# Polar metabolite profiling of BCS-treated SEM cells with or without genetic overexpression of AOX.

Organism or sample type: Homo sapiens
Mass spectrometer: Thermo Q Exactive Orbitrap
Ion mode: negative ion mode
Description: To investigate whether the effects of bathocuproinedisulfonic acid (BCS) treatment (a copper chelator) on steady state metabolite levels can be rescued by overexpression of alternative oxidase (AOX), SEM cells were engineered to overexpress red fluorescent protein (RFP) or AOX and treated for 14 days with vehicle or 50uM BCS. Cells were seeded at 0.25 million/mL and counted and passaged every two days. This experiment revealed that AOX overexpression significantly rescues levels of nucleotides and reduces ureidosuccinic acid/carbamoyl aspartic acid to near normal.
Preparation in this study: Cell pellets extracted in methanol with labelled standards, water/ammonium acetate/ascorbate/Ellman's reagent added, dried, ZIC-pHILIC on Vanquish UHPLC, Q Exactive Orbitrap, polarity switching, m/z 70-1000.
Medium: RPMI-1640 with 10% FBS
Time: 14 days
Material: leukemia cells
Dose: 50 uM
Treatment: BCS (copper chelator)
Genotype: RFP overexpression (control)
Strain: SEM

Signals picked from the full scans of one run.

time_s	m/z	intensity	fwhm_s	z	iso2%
680	351.080	9.9e4	8	-	-
680	388.966	8.9e4	31	-	-
680	294.995	6.8e4	12	-	-
680	705.006	6.7e4	8	-	-
680	131.990	6.0e4	8	-	-
681	123.999	9.7e5	11	-	-
681	333.056	1.1e5	11	1	-
681	135.071	9.2e4	8	-	-
681	143.035	6.2e4	49	-	-
681	113.036	6.2e4	32	-	-
683	367.063	1.1e5	14	-	-
683	239.004	8.7e4	42	-	-
684	78.959	8.8e4	6	-	-
686	87.045	3.3e5	401	-	-
686	408.059	2.5e5	35	-	-
686	288.976	8.8e4	14	-	-
686	154.003	6.5e4	14	-	-
687	154.975	7.9e5	12	-	-
687	106.996	5.4e5	75	-	-
687	362.997	2.3e5	9	1	-
687	468.066	1.6e5	10	1	-
687	198.064	8.1e4	11	-	-
687	148.033	6.2e4	47	-	-
687	193.008	6.1e4	54	-	-
687	135.045	6.0e4	23	-	-
689	123.999	1.2e6	11	-	-
689	118.999	9.1e5	11	-	-
689	143.108	7.8e5	8	-	-
689	578.960	7.1e5	17	1	15
689	96.970	6.3e5	49	-	-
689	99.009	6.2e5	317	-	-
689	335.006	1.9e5	7	-	-
689	546.987	1.5e5	14	-	-
689	197.912	1.4e5	14	-	-
689	245.030	1.0e5	9	-	-
689	206.030	7.2e4	15	-	-
689	365.036	6.8e4	23	-	-
689	347.003	6.8e4	10	-	-
689	72.993	6.1e4	14	-	-
689	295.031	5.9e4	9	-	-
690	303.083	6.2e5	10	1	-
690	285.073	2.1e5	10	1	-
690	87.009	3.8e5	11	-	-
690	108.004	2.5e5	12	-	-
690	149.009	2.4e5	14	-	-
690	341.073	8.9e4	17	-	-
690	184.986	8.5e4	14	-	-
690	153.990	6.4e4	9	-	-
692	257.981	1.2e5	4	-	-
692	235.046	7.2e4	12	-	-
692	146.025	7.0e4	64	-	-
692	190.036	6.0e4	18	-	-
694	367.052	3.1e5	20	1	-
694	517.997	1.2e5	22	-	-
694	197.973	1.1e5	6	-	-
694	177.092	7.1e4	70	-	-
694	277.056	6.9e4	3	-	-
695	335.043	1.1e5	15	-	-
695	402.011	9.7e4	13	-	-
695	426.070	7.5e5	21	1	-
695	197.978	3.0e5	28	-	-
695	425.073	1.9e5	20	-	-
695	382.965	7.6e4	32	-	-
696	410.046	8.4e4	14	-	-
697	407.063	7.1e4	35	-	-
697	199.098	6.8e4	61	-	-
697	130.051	6.7e4	17	-	-
698	129.019	1.4e6	26	-	-
698	123.999	1.2e6	6	-	-
698	381.981	2.3e5	12	-	-
698	168.981	1.2e5	9	-	-
698	385.062	1.1e5	19	1	-
698	163.113	9.6e4	72	-	-
700	89.024	8.3e5	145	1	-
700	128.035	4.1e5	91	-	-
700	172.958	1.6e5	38	-	-
700	153.990	8.3e4	20	-	-
700	113.061	6.8e4	75	-	-
700	154.947	6.3e4	12	-	-
701	185.987	1.5e5	14	-	-
703	112.988	2.6e5	8	-	-
703	150.002	7.7e4	77	-	-
703	643.119	7.6e4	11	1	-
703	154.003	7.3e4	28	-	-
704	390.981	7.9e5	19	1	6
704	313.004	1.3e6	13	1	3
704	312.008	3.4e5	13	-	-
704	267.036	3.0e5	12	1	-
704	389.985	2.1e5	14	-	-
704	219.968	1.4e5	20	-	-
706	393.048	2.4e5	7	1	-
706	427.053	2.1e5	8	1	-
706	409.099	1.1e5	11	-	-
706	468.958	1.0e5	18	-	-
707	100.988	1.6e5	14	-	-
707	380.048	6.6e4	18	-	-
709	441.050	1.4e5	8	1	-
709	277.018	1.0e5	8	-	-
710	321.008	1.9e5	10	1	-
710	112.988	2.4e5	9	-	-
710	307.011	1.9e5	9	1	-
710	185.112	1.3e5	172	-	-
710	211.034	6.9e4	9	-	-
710	312.943	6.6e4	8	-	-
712	220.940	5.3e5	8	-	-
712	287.953	2.3e5	11	-	-
712	298.917	7.5e4	8	-	-
712	129.019	1.1e6	6	-	-
712	257.981	5.8e5	3	-	-
712	265.020	4.5e5	17	1	-
712	209.976	1.7e5	12	-	-
712	89.991	1.7e5	12	-	-
712	273.006	1.6e5	6	-	-
712	148.955	1.3e5	9	-	-
712	259.985	8.3e4	5	-	-
712	90.992	8.0e4	11	-	-
712	202.941	7.0e4	9	-	-
712	307.989	6.6e4	10	-	-
712	432.985	6.3e4	8	-	-
712	278.998	6.2e4	12	-	-
712	88.991	6.2e4	9	-	-
712	306.015	6.2e4	5	-	-
712	309.964	6.0e4	16	-	-
713	270.939	2.2e5	13	-	-
713	288.950	1.1e6	10	-	-
713	210.972	5.7e5	12	-	-
713	200.965	3.4e5	11	-	-
713	110.970	2.3e5	12	-	-
713	290.947	1.4e5	8	-	-
713	289.949	1.2e5	11	-	-
713	135.945	7.3e4	64	-	-
713	135.045	6.3e4	29	-	-
715	123.999	1.1e6	9	-	-
715	366.927	2.3e5	11	1	-
715	611.148	1.2e5	14	1	-
717	143.108	8.4e5	412	-	-
717	121.029	6.2e5	17	-	-
717	281.015	2.4e5	17	-	-
717	116.983	2.2e5	20	-	-
717	588.076	1.9e5	11	1	-
717	452.082	1.1e5	8	-	-
717	246.062	9.3e4	9	-	-
717	348.917	8.3e4	11	1	-
717	269.942	6.9e4	11	-	-
717	112.999	6.1e4	58	-	-
719	617.155	1.0e5	10	-	-
720	96.960	5.5e5	6	-	-
720	408.046	4.5e5	12	-	-
720	112.988	2.4e5	6	-	-
720	204.999	1.3e5	18	-	-
720	175.033	8.6e4	18	-	-
720	198.064	7.6e4	8	-	-
720	100.040	6.8e4	77	-	-
720	172.142	5.9e4	22	-	-
723	390.036	2.4e5	12	-	-
723	198.060	1.6e5	58	-	-
723	138.970	1.5e5	6	-	-
723	317.936	8.4e4	8	-	-
723	279.233	7.2e4	6	-	-
723	169.015	5.9e4	31	-	-
724	124.016	1.4e6	5	-	-
724	96.960	1.4e6	9	-	-
724	106.996	9.6e5	40	1	-
724	391.033	9.6e5	12	1	4
724	115.076	7.7e5	61	-	-
724	87.009	3.7e5	6	-	-
724	216.909	2.8e5	9	-	-
724	194.928	2.1e5	9	-	-
724	118.942	1.6e5	14	-	-
724	272.041	1.2e5	8	-	-
724	261.073	9.2e4	8	-	-
724	272.992	7.7e4	6	-	-
724	492.932	7.5e4	5	-	-
724	398.968	7.1e4	10	-	-
724	113.036	6.3e4	15	-	-
724	463.003	6.1e4	8	-	-
726	186.004	1.1e6	14	1	-
726	142.015	4.3e5	14	-	-
726	199.008	2.0e5	28	-	-
726	182.964	1.8e5	85	-	-
726	184.961	7.8e4	34	-	-
727	125.024	1.0e6	14	-	-
727	365.036	4.2e5	12	1	-
727	293.051	8.6e4	12	-	-
729	397.966	1.9e5	12	-	-
729	129.019	1.2e6	11	-	-
729	442.017	4.3e5	15	-	-
729	148.033	6.5e4	15	-	-
730	482.961	6.1e5	17	1	4
730	504.930	2.4e5	15	1	-
730	123.009	8.3e5	11	-	-
730	87.009	3.3e5	26	-	-
730	319.989	1.4e5	12	-	-
730	111.020	7.4e4	61	-	-
730	154.008	7.4e4	9	-	-
730	126.028	6.3e4	11	-	-
732	121.029	6.6e5	38	1	-
732	251.961	1.2e5	10	-	-
732	183.103	6.9e4	61	-	-
732	200.174	6.6e4	35	-	-
